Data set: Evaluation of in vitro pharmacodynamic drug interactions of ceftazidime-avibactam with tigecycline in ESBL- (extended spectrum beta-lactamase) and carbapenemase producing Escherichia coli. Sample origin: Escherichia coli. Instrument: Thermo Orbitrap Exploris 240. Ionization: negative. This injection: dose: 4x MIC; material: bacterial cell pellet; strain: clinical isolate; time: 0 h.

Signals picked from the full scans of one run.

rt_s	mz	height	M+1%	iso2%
42	310.275	5.6e5	-	-
42	577.593	5.3e5	54	-
42	549.562	5.0e5	40	-
42	533.530	4.9e5	43	-
42	443.248	3.8e5	-	-
42	393.375	3.5e5	35	-
42	297.047	3.3e5	-	-
42	591.609	3.2e5	-	-
42	352.213	3.1e5	-	-
42	471.442	2.9e5	-	-
42	442.391	2.5e5	-	-
42	437.437	2.5e5	38	-
42	507.478	2.2e5	-	-
42	485.422	2.2e5	-	-
42	315.076	2.1e5	-	-
42	357.302	2.1e5	-	-
42	351.233	2.1e5	-	-
42	429.395	2.0e5	-	-
42	617.624	1.9e5	-	-
42	477.468	1.8e5	-	-
42	463.453	1.8e5	-	-
42	479.484	1.7e5	-	-
42	511.448	1.7e5	-	-
42	412.380	1.6e5	-	-
42	457.354	1.6e5	-	-
42	149.010	1.3e5	-	-
42	487.437	1.3e5	-	-
42	452.375	1.2e5	-	-
42	597.474	1.2e5	-	-
42	499.401	1.2e5	-	-
42	525.489	1.1e5	-	-
42	513.453	8.5e4	-	-
43	381.374	2.1e6	29	-
43	250.145	1.3e6	18	-
43	423.421	1.2e6	34	-
43	419.231	1.2e6	19	-
43	465.468	9.5e5	44	-
43	351.327	7.7e5	28	-
43	417.323	7.5e5	27	-
43	428.375	4.9e5	-	-
43	395.390	4.7e5	-	-
43	406.235	4.3e5	-	-
43	379.359	4.1e5	-	-
43	575.577	3.8e5	43	-
43	401.328	3.7e5	-	-
43	619.640	3.4e5	46	-
43	465.432	3.1e5	-	-
43	314.078	3.0e5	-	-
43	381.248	3.0e5	-	-
43	401.364	2.4e5	-	-
43	386.328	2.2e5	-	-
43	633.655	2.0e5	-	-
43	296.260	1.9e5	-	-
43	443.411	1.8e5	-	-
43	219.176	1.7e5	-	-
43	389.274	1.7e5	-	-
43	375.312	1.6e5	-	-
43	417.359	1.5e5	-	-
43	343.322	1.4e5	-	-
43	471.406	1.4e5	-	-
43	426.360	1.4e5	-	-
43	167.038	1.4e5	-	-
43	479.447	1.3e5	-	-
43	403.343	1.3e5	-	-
43	441.359	1.2e5	-	-
43	352.323	1.1e5	-	-
43	501.415	1.1e5	-	-
43	353.343	7.2e5	-	-
43	389.292	6.5e5	-	-
43	428.339	5.9e5	30	-
43	317.140	5.8e5	-	-
43	247.171	5.6e5	-	-
43	349.242	5.2e5	-	-
43	372.313	4.8e5	-	-
43	423.385	4.4e5	-	-
43	412.344	4.2e5	-	-
43	408.215	3.8e5	-	-
43	415.307	3.8e5	-	-
43	437.241	3.7e5	-	-
43	408.207	3.7e5	-	-
43	410.328	2.8e5	-	-
43	359.317	2.5e5	-	-
43	395.354	2.5e5	-	-
43	179.038	2.4e5	-	-
43	435.315	2.1e5	-	-
43	387.312	1.9e5	-	-
43	413.291	1.9e5	-	-
43	385.333	1.8e5	-	-
43	399.349	1.8e5	-	-
43	401.291	1.6e5	-	-
43	437.401	1.5e5	-	-
43	415.344	1.4e5	-	-
43	395.263	1.3e5	-	-
44	248.166	1.4e6	16	-
44	337.312	1.1e6	32	-
44	221.155	9.9e5	-	-
44	353.216	8.3e5	26	-
44	321.211	8.0e5	-	-
44	453.395	7.5e5	-	-
44	787.512	4.2e5	43	-
